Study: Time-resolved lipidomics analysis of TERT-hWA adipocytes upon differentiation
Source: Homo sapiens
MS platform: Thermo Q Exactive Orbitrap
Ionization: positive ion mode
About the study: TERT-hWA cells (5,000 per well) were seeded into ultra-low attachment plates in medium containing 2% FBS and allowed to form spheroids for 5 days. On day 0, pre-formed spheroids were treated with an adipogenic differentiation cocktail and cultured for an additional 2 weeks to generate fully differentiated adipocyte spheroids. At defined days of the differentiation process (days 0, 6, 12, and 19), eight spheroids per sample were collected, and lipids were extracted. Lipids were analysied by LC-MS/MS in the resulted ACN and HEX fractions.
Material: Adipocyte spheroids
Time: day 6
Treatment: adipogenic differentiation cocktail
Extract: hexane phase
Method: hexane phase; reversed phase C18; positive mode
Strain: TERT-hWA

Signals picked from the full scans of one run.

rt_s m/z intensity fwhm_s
297 659.4823 4.3e4 80
297 744.5841 4.0e4 61
297 392.7960 3.2e4 105
297 284.2071 2.4e4 21
297 314.2329 2.2e4 16
297 353.2874 2.2e4 27
300 429.4058 1.4e5 118
300 519.3718 1.2e5 11
300 431.3845 8.4e4 11
300 488.3953 8.1e4 29
300 493.3507 7.4e4 24
300 516.4267 6.0e4 22
300 700.5578 4.2e4 21
300 338.7969 3.7e4 97
300 750.7944 3.1e4 32
300 422.3041 3.0e4 69
300 502.3898 3.0e4 11
300 294.2281 2.8e4 67
300 338.2542 2.2e4 45
303 425.3056 2.3e5 13
303 384.3477 1.4e5 102
303 377.2692 5.2e4 83
303 465.2986 5.2e4 14
303 458.7866 2.5e4 21
305 406.3296 1.3e5 94
305 440.4469 4.1e4 16
305 656.5316 3.4e4 30
305 703.5088 3.3e4 37
305 429.2618 3.3e4 35
305 388.2549 3.2e4 147
305 263.0819 2.9e4 75
305 436.3828 2.8e4 27
305 934.5663 2.3e4 24
308 451.2824 2.4e5 8
308 474.3585 1.6e5 8
308 355.2272 1.1e5 11
308 927.5030 6.0e4 43
308 444.3235 5.3e4 51
308 365.2666 5.0e4 16
308 412.4156 4.0e4 43
308 334.2228 3.3e4 305
308 332.2069 3.2e4 56
308 280.1752 3.1e4 32
308 413.2954 3.0e4 16
308 368.8719 3.0e4 38
308 911.5289 2.9e4 21
308 251.1280 2.8e4 75
311 339.2874 9.3e4 27
311 637.4688 5.2e4 64
311 615.9576 5.1e4 67
311 681.4953 4.4e4 59
311 498.8282 4.2e4 190
311 362.3267 3.8e4 105
311 367.2824 3.2e4 16
311 557.4460 3.0e4 21
313 656.2269 1.7e5 16
313 357.3003 4.9e4 54
313 379.2823 4.0e4 43
313 612.5052 3.6e4 24
313 702.5368 3.6e4 99
313 536.1666 3.5e4 80
313 346.2227 3.3e4 97
313 450.3797 3.1e4 86
313 276.2173 2.4e4 35
319 472.3791 2.6e5 11
319 358.2509 2.5e5 479
319 568.4787 4.8e4 16
319 418.8104 3.1e4 86
319 269.1749 3.1e4 43
319 479.3859 2.9e4 40
319 370.1289 2.7e4 64
319 304.3002 2.5e4 35
321 329.3528 8.2e4 16
321 549.4169 8.0e4 49
321 340.3942 4.5e4 75
321 288.1808 4.0e4 78
321 377.3267 3.8e4 150
321 274.1650 3.0e4 16
321 408.9192 2.9e4 38
324 413.3040 1.6e5 11
324 310.3107 1.6e5 14
324 328.3213 9.1e4 30
324 615.4560 6.9e4 46
324 659.4503 5.5e4 30
324 295.2269 2.8e4 38
327 489.3006 2.1e5 8
327 593.4427 7.3e4 57
327 524.4528 5.5e4 19
327 654.4941 4.8e4 19
330 533.3803 4.8e4 19
330 350.8223 3.9e4 334
330 406.7851 3.0e4 67
330 261.2216 2.5e4 30
332 391.2638 1.1e5 16
332 478.3534 9.1e4 19
332 480.4263 7.8e4 19
332 571.4296 7.1e4 65
332 481.2556 6.1e4 16
332 462.3583 5.3e4 16
332 527.4038 5.2e4 54
